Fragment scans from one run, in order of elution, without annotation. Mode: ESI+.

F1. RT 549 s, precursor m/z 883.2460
mass/charge  relative abundance
69.047  13
218.022  4
688.643  8
688.679  15
689.568  29
823.121  6
883.247  100

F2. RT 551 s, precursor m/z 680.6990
mass/charge  relative abundance
59.064  1
135.117  1
147.117  3
149.132  1
161.133  2
175.149  1
215.178  1
233.224  1
243.211  2
257.226  1
259.241  1
277.216  3
287.277  1
367.334  12
369.351  100
495.265  5
551.325  5
607.391  6
645.559  33
662.669  1
663.450  21
680.698  12

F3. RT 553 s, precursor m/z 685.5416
mass/charge  relative abundance
161.095  4
203.107  3
317.209  5
369.348  3
384.316  2
411.346  10
412.348  15
439.377  3
440.379  9
467.404  5
468.410  8
468.432  2
473.395  3
474.398  7
496.443  4
523.464  2
524.472  6
529.454  3
530.466  21
546.460  5
552.502  6
685.547  100

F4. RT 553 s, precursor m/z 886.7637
mass/charge  relative abundance
133.103  2
277.217  9
549.487  10
551.499  6
573.475  2
573.498  4
575.503  49
577.508  2
587.463  30
589.480  75
591.499  11
595.475  5
599.500  27
601.521  24
603.531  4
613.477  41
615.500  11
828.584  2
851.701  27
868.756  2
869.719  100
883.897  2

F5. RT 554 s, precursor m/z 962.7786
mass/charge  relative abundance
267.210  1
285.223  2
304.967  1
309.219  3
339.290  4
599.499  6
601.517  33
617.517  2
621.489  2
623.503  6
625.515  11
627.531  1
641.509  1
645.480  5
647.506  5
902.517  1
902.559  2
909.738  1
927.733  71
945.725  2
945.754  2
962.774  100

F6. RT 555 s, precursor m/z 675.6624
mass/charge  relative abundance
360.352  60
638.565  1
640.625  100
658.637  4
675.663  12

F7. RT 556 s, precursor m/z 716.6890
mass/charge  relative abundance
59.064  37
699.599  1
714.279  1
714.398  1
714.439  1
716.689  100

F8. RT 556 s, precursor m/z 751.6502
mass/charge  relative abundance
59.064  15
365.153  7
383.168  4
478.355  1
495.354  2
523.465  1
545.450  2
682.628  2
691.498  1
710.379  4
716.592  1
733.499  1
733.527  1
734.525  1
734.613  1
749.213  1
751.650  100

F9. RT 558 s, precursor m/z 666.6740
mass/charge  relative abundance
161.133  3
259.240  6
266.289  2
284.294  8
298.301  4
298.317  4
302.305  4
316.321  6
368.334  7
368.397  3
369.350  23
370.355  44
371.355  29
382.404  5
630.650  4
646.608  3
648.660  100
649.586  11
649.608  4
649.671  2
664.626  4
664.657  3

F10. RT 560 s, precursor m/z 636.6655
mass/charge  relative abundance
268.299  20
282.316  1
286.313  3
296.330  1
314.333  1
339.295  1
354.370  1
368.388  7
618.653  29
619.617  1
619.640  2
636.661  100

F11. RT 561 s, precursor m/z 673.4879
mass/charge  relative abundance
109.100  5
133.097  2
145.099  4
150.136  4
164.150  5
166.169  2
259.242  4
287.270  5
288.274  6
303.233  3
304.234  2
305.249  6
358.336  10
358.352  5
358.366  5
368.335  3
369.354  50
370.356  61
370.378  5
371.356  39
638.609  100
656.621  9

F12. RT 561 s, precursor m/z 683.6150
mass/charge  relative abundance
135.117  1
147.117  2
161.133  3
162.137  1
175.149  1
189.164  1
203.180  1
233.225  2
243.210  1
244.215  1
257.229  1
259.243  1
279.231  3
280.236  1
367.337  16
368.339  22
369.351  71
370.355  100
648.577  30
665.606  1
680.615  1
683.625  37

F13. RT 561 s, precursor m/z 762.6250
mass/charge  relative abundance
263.237  2
265.252  1
343.259  2
463.376  27
465.394  53
467.407  5
489.395  5
491.408  21
493.428  2
517.426  8
519.441  10
545.457  17
547.470  7
573.485  20
575.503  7
601.515  29
678.430  1
680.620  100
702.598  5
745.637  8

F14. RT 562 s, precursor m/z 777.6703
mass/charge  relative abundance
59.064  12
111.095  1
465.390  1
474.409  1
491.418  1
519.433  1
573.483  1
578.516  1
660.667  1
680.633  1
709.374  1
777.669  100

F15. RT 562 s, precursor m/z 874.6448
mass/charge  relative abundance
195.038  6
217.018  42
575.488  6
577.502  1
577.526  3
578.518  1
579.539  2
600.495  1
601.504  5
601.523  2
615.501  1
680.619  100
689.643  2
814.540  2
814.600  2
839.739  3
854.571  2
857.742  22
857.816  2
874.646  97

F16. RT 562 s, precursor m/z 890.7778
mass/charge  relative abundance
243.210  2
261.220  8
317.248  2
339.288  2
573.486  20
575.503  4
576.508  2
577.517  27
590.482  1
591.490  3
592.497  2
593.501  2
599.502  28
601.515  3
603.529  2
616.498  2
617.504  3
837.730  9
855.740  100
872.759  1
873.742  2
890.774  52

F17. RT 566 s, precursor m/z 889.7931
mass/charge  relative abundance
551.503  5
552.504  10
569.455  3
570.460  6
575.500  21
576.505  40
577.516  8
578.522  17
589.481  50
590.483  100
591.496  37
592.500  76
598.492  5
601.517  26
602.521  59
603.534  8
604.535  19
615.497  29
616.499  66
618.514  6
854.727  35
872.737  91

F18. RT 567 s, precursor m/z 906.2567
mass/charge  relative abundance
147.066  1
207.032  2
221.085  9
225.043  1
267.000  2
281.052  9
295.103  4
299.062  2
341.018  11
355.070  31
359.028  2
369.122  2
400.984  2
415.036  4
429.088  43
489.053  2
503.107  5
577.124  2
651.141  2
889.228  4
903.347  2
906.253  100

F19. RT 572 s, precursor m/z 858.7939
mass/charge  relative abundance
59.063  2
195.035  35
196.040  5
313.271  3
547.470  100
549.486  54
561.454  2
575.501  28
585.443  3
587.468  2
599.495  7
601.518  6
613.488  4
627.532  3
763.504  5
775.534  3
793.558  2
823.672  5
823.704  2
841.687  28
855.936  4
858.794  11

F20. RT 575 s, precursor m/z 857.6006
mass/charge  relative abundance
59.064  17
59.068  5
116.972  6
195.035  100
217.016  8
358.067  2
663.568  26
762.511  56
774.508  18
774.545  36
792.527  21
792.553  61
797.470  58
797.612  18
822.591  6
822.691  11
857.599  77

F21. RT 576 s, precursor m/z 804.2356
mass/charge  relative abundance
147.063  15
207.032  15
223.064  37
267.002  13
281.053  25
297.083  27
341.017  34
355.073  100
371.095  46
429.086  28
445.117  47
499.682  34
500.681  57
506.428  30
508.440  18
545.464  16
601.515  20
602.532  20
611.872  36
613.892  23
768.693  30
804.234  100

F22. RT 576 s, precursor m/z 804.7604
mass/charge  relative abundance
223.063  23
266.998  16
281.049  56
297.079  25
341.009  16
341.024  15
355.069  100
356.071  25
371.103  78
372.101  33
429.083  43
430.089  24
445.122  49
505.422  11
507.431  19
522.517  12
524.524  15
531.403  12
577.514  26
744.467  25
744.606  12
787.676  12

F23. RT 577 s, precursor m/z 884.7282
mass/charge  relative abundance
275.200  1
313.273  1
337.272  1
549.486  2
563.466  1
571.470  1
573.485  38
575.501  71
577.527  1
587.462  2
597.486  2
599.504  2
601.519  4
611.466  3
613.488  1
625.514  5
849.690  2
867.699  22
884.730  100

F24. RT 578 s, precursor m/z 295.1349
mass/charge  relative abundance
110.946  1
114.951  2
116.968  54
134.979  5
152.992  4
195.036  87
222.121  1
237.084  100
295.137  4

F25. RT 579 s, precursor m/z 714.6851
mass/charge  relative abundance
59.064  12
346.239  1
369.344  5
412.360  1
439.378  2
439.390  1
440.383  1
441.316  2
441.383  1
496.422  1
497.441  2
547.582  2
552.499  1
553.509  1
581.524  1
632.551  2
654.121  1
679.564  1
679.622  1
697.522  2
697.604  2
714.680  100

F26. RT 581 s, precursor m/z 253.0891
mass/charge  relative abundance
59.063  39
88.939  3
92.934  1
114.954  4
116.969  80
118.986  1
134.979  7
152.988  3
195.036  100
253.088  11

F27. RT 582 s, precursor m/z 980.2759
mass/charge  relative abundance
147.066  2
207.032  3
221.084  12
225.043  2
239.095  1
266.998  2
281.051  21
295.103  6
299.062  6
341.018  12
355.069  27
359.028  3
369.121  4
400.982  1
415.036  8
429.087  38
489.054  2
503.105  35
725.160  2
963.243  9
977.117  3
980.269  100

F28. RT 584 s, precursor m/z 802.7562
mass/charge  relative abundance
264.270  16
481.417  11
502.499  21
503.406  10
505.420  16
507.439  6
522.525  9
529.423  6
535.474  6
543.448  7
545.455  15
547.468  9
557.453  7
573.480  8
575.496  12
578.516  7
579.532  7
601.511  27
784.750  100
784.794  9
785.666  11
802.766  39

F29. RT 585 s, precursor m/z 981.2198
mass/charge  relative abundance
221.085  34
222.085  11
281.051  66
282.052  29
295.104  14
296.103  7
299.062  15
300.063  7
341.018  31
342.019  15
355.070  77
356.071  43
359.029  7
369.121  10
415.036  17
416.035  12
429.088  100
430.089  81
503.106  73
504.107  78
964.242  33
978.112  10

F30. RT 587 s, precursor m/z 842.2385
mass/charge  relative abundance
281.051  9
341.019  6
355.071  20
356.072  8
371.100  20
372.101  6
429.089  8
445.118  8
495.438  6
496.445  7
543.439  11
545.455  100
547.470  42
571.470  34
573.489  12
597.484  19
599.502  51
601.517  7
602.521  10
821.657  7
825.693  45
842.243  34

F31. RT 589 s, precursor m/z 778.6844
mass/charge  relative abundance
221.048  3
473.328  3
479.408  8
481.423  14
491.338  3
491.410  3
493.423  3
505.425  8
507.440  7
519.439  9
521.457  8
533.452  5
535.471  4
549.485  3
561.485  9
563.500  3
575.502  5
577.518  6
589.519  3
743.618  16
761.634  5
778.686  100

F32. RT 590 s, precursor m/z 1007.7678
mass/charge  relative abundance
59.063  3
195.036  6
259.065  5
429.365  5
661.487  3
771.648  18
813.601  2
813.668  2
848.675  4
849.688  6
873.696  12
903.633  2
925.719  12
939.616  4
939.657  2
947.534  3
947.676  2
947.707  3
963.682  5
972.852  2
990.851  13
1007.780  100

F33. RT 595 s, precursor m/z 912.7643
mass/charge  relative abundance
59.064  1
337.272  1
339.290  2
523.461  1
575.498  2
577.517  8
591.490  1
597.479  2
599.499  3
601.516  56
603.530  35
613.478  3
615.494  2
625.514  7
627.525  1
873.677  2
873.707  1
877.728  3
895.728  19
895.812  1
909.819  1
912.762  100

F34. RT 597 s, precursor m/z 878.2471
mass/charge  relative abundance
207.033  9
223.066  34
261.224  16
266.997  24
281.051  38
297.085  14
341.002  9
341.023  20
355.069  98
359.028  6
369.128  6
371.102  86
429.082  27
429.103  20
445.118  49
519.145  11
575.502  16
595.479  16
597.488  30
599.496  22
823.672  14
878.252  100

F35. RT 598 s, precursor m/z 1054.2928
mass/charge  relative abundance
207.032  2
221.084  12
239.094  2
266.998  2
281.051  18
295.103  7
299.062  5
341.018  8
355.069  36
359.027  2
369.121  5
400.984  2
415.036  7
429.088  27
489.053  2
503.106  26
577.124  10
799.179  2
1021.232  2
1037.265  13
1050.898  3
1054.289  100

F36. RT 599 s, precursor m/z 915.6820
mass/charge  relative abundance
223.062  1
266.997  2
281.052  4
297.084  2
341.014  3
355.070  11
356.077  2
371.101  11
372.103  3
429.086  5
430.087  1
445.120  6
503.110  2
599.484  1
600.500  2
601.515  6
602.519  9
603.535  1
604.530  3
849.689  2
898.767  3
915.678  100

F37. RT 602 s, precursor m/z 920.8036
mass/charge  relative abundance
201.163  1
203.179  5
263.236  3
269.226  5
285.222  1
287.236  8
313.252  2
337.273  12
339.288  2
549.464  1
573.484  14
597.483  6
599.499  100
601.515  15
621.485  8
623.499  64
625.515  13
647.498  6
649.514  10
885.723  5
903.735  50
917.812  4

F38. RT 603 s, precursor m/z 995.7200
mass/charge  relative abundance
116.969  6
195.036  93
311.234  4
312.237  5
339.294  6
340.292  4
648.500  17
649.513  47
650.519  100
652.534  5
673.517  5
695.493  3
696.507  11
837.700  4
913.688  9
978.661  8
978.741  4
978.770  9
992.513  3
992.569  4

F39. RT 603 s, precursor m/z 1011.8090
mass/charge  relative abundance
59.064  3
195.033  2
575.495  1
650.527  2
665.496  1
849.686  10
850.680  2
851.697  1
875.696  1
877.697  4
877.733  1
907.655  1
926.727  19
929.748  1
951.632  4
951.686  33
952.691  3
967.689  2
967.716  2
967.754  3
975.703  1
1011.805  100

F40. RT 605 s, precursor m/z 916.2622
mass/charge  relative abundance
281.050  3
297.080  1
339.289  1
341.015  3
355.069  8
356.070  2
371.099  8
372.102  2
429.088  4
430.091  2
445.119  3
446.128  1
601.514  2
602.515  4
603.531  48
604.537  100
605.537  7
615.496  2
616.498  5
898.754  18
899.752  2
916.261  14

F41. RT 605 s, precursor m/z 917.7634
mass/charge  relative abundance
355.069  11
356.074  7
371.099  13
373.099  7
429.091  5
446.115  8
575.502  10
600.505  9
602.516  12
603.530  22
604.532  65
605.539  100
606.541  78
616.496  5
617.508  9
618.514  12
637.405  15
639.436  6
661.401  10
849.696  9
882.814  8
900.757  53

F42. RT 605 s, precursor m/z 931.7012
mass/charge  relative abundance
69.046  1
773.652  4
806.521  1
849.685  100
866.581  1
896.843  2
914.847  1
931.696  46

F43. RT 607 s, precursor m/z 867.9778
mass/charge  relative abundance
367.279  6
495.439  79
521.451  78
523.473  46
549.482  100
551.487  16
562.795  7
563.793  5
564.790  11
577.516  88
578.519  26
579.502  9
579.521  38
580.528  47
586.566  5
594.504  11
594.556  7
606.545  5
606.565  5
612.356  6
799.673  8
799.710  8

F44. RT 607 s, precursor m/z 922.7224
mass/charge  relative abundance
339.290  8
574.483  13
575.498  47
576.502  100
577.508  96
599.499  28
600.501  37
601.509  49
602.520  32
603.519  28
622.486  18
623.494  30
624.503  31
625.510  60
626.522  13
627.524  20
648.502  21
649.503  35
650.514  8
651.522  9
905.743  81
919.818  10

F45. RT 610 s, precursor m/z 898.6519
mass/charge  relative abundance
261.223  4
262.227  4
263.236  4
338.278  4
339.289  4
574.489  4
575.497  6
576.503  7
577.507  8
597.485  15
598.489  46
599.495  70
600.504  84
601.509  100
602.519  56
603.523  57
624.506  6
625.508  7
627.520  4
863.734  10
880.741  7
881.744  96

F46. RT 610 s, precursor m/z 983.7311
mass/charge  relative abundance
825.687  22
901.718  100
915.654  2
925.718  5
980.555  1

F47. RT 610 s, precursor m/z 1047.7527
mass/charge  relative abundance
116.969  4
195.036  96
825.670  2
852.704  3
852.729  1
853.708  26
863.690  1
889.740  2
901.721  1
902.732  1
926.727  1
1047.747  100

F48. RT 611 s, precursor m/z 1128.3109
mass/charge  relative abundance
207.033  1
221.085  8
239.095  1
267.000  1
281.052  9
295.104  4
299.062  2
341.018  5
355.070  24
359.028  1
369.121  3
415.036  3
429.088  27
489.054  1
503.106  12
577.124  4
651.142  2
873.199  1
1095.249  2
1111.283  10
1124.673  2
1128.306  100

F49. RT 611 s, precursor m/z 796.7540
mass/charge  relative abundance
313.278  3
314.278  2
467.404  6
494.425  6
495.440  25
496.442  57
497.445  50
521.454  23
522.457  72
523.460  100
524.474  28
525.476  28
549.487  10
550.488  35
551.493  49
552.504  9
553.508  14
577.516  6
578.521  33
579.524  51
607.555  3
779.703  2

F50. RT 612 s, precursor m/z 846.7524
mass/charge  relative abundance
211.206  2
237.222  4
245.227  3
263.237  11
265.253  4
285.243  3
311.259  3
313.274  3
319.264  2
337.275  2
339.289  3
547.469  80
549.484  100
573.484  79
575.499  83
577.514  4
601.515  85
603.530  12
811.714  8
829.724  41
844.033  8
846.748  65

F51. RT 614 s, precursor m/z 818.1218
mass/charge  relative abundance
252.267  15
518.529  100
520.527  3
520.537  11
544.545  3
799.865  4
800.771  19

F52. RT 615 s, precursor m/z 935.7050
mass/charge  relative abundance
264.269  15
325.211  10
575.502  13
589.516  48
590.519  80
591.541  10
613.605  28
614.520  11
635.498  10
637.529  8
638.509  19
648.506  20
650.519  20
853.705  100
877.716  98
891.689  11
891.726  10
917.849  92
918.758  37
929.728  19
929.760  8
935.719  12

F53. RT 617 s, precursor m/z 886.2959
mass/charge  relative abundance
264.267  7
265.270  4
563.500  9
564.503  11
576.504  4
580.824  5
581.832  54
582.836  5
586.586  4
587.599  7
588.499  3
588.516  4
590.516  7
598.497  5
600.497  4
613.888  32
614.891  4
626.518  3
867.831  51
868.728  6
868.831  5
886.291  100

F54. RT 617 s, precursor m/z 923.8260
mass/charge  relative abundance
203.179  6
269.226  5
287.236  8
337.273  6
339.289  10
340.291  5
575.500  19
576.504  28
600.504  6
601.515  57
602.519  100
603.532  19
604.534  34
623.499  23
624.504  44
625.514  20
626.519  41
649.514  9
650.518  19
888.743  6
906.755  67
920.809  5

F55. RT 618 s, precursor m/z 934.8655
mass/charge  relative abundance
262.252  6
264.270  7
587.495  6
589.516  68
591.523  4
611.504  4
612.602  20
613.522  8
615.541  4
630.624  7
635.495  6
637.516  14
647.500  16
649.513  6
661.511  5
852.707  42
916.847  100
917.732  7
917.759  11
917.796  7
917.871  5
928.728  10

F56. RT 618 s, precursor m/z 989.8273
mass/charge  relative abundance
59.064  4
281.049  2
282.046  1
341.019  3
342.026  1
355.069  9
356.073  2
371.102  10
372.106  2
429.085  5
430.090  1
445.118  5
446.119  2
503.102  2
504.117  1
576.525  1
877.744  2
904.734  13
904.767  4
929.686  1
972.676  1
989.814  100

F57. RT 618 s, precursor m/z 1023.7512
mass/charge  relative abundance
116.968  4
143.119  3
195.036  98
575.515  2
599.501  2
601.521  4
839.691  1
865.712  8
873.762  2
873.798  2
877.704  3
878.729  2
879.720  1
889.712  1
903.724  2
903.749  3
963.730  3
963.756  3
981.744  1
1006.683  12
1006.715  3
1023.750  100

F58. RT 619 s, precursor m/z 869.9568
mass/charge  relative abundance
81.069  4
250.244  14
552.503  39
570.547  5
572.578  100
598.504  16
599.504  27
815.882  13
851.868  6
852.779  39

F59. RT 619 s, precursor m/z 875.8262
mass/charge  relative abundance
59.063  6
261.223  4
262.225  4
263.235  5
573.487  5
574.488  21
575.495  53
576.503  80
577.508  100
578.514  99
579.523  41
580.524  33
599.501  8
600.505  42
601.508  84
602.513  85
603.523  14
604.526  13
840.739  11
857.754  4
858.747  83
872.968  6

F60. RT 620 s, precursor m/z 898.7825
mass/charge  relative abundance
245.228  4
261.222  8
263.238  10
265.253  6
337.274  7
339.290  9
525.465  3
573.485  3
575.501  26
577.517  3
597.486  8
599.500  98
601.515  100
603.122  5
603.530  50
617.511  3
625.517  27
627.532  7
863.745  18
881.753  100
895.893  9
898.779  79

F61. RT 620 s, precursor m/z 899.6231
mass/charge  relative abundance
261.221  3
263.237  5
265.253  3
337.273  3
339.289  4
575.501  9
576.504  12
597.484  2
598.488  4
599.501  72
600.504  90
601.515  86
602.518  100
603.532  21
604.535  31
625.514  8
626.520  13
628.535  3
864.746  11
881.752  8
882.757  74
896.887  4

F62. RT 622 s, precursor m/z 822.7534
mass/charge  relative abundance
211.206  2
239.237  3
265.253  3
313.273  2
521.453  4
521.794  1
523.469  86
547.721  3
549.484  100
551.501  40
563.500  1
575.668  1
577.515  76
605.546  3
805.719  6
820.104  4
822.747  54

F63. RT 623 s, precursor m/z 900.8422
mass/charge  relative abundance
339.288  6
340.292  6
575.500  9
576.504  23
577.511  40
578.520  52
579.523  50
598.489  10
599.497  33
600.503  69
601.509  93
602.519  66
603.524  87
604.535  39
605.538  43
625.516  9
626.519  32
627.522  45
865.745  15
882.846  6
883.761  100
897.888  7

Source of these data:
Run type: pooled QC
Method: positive ion mode
Dataset: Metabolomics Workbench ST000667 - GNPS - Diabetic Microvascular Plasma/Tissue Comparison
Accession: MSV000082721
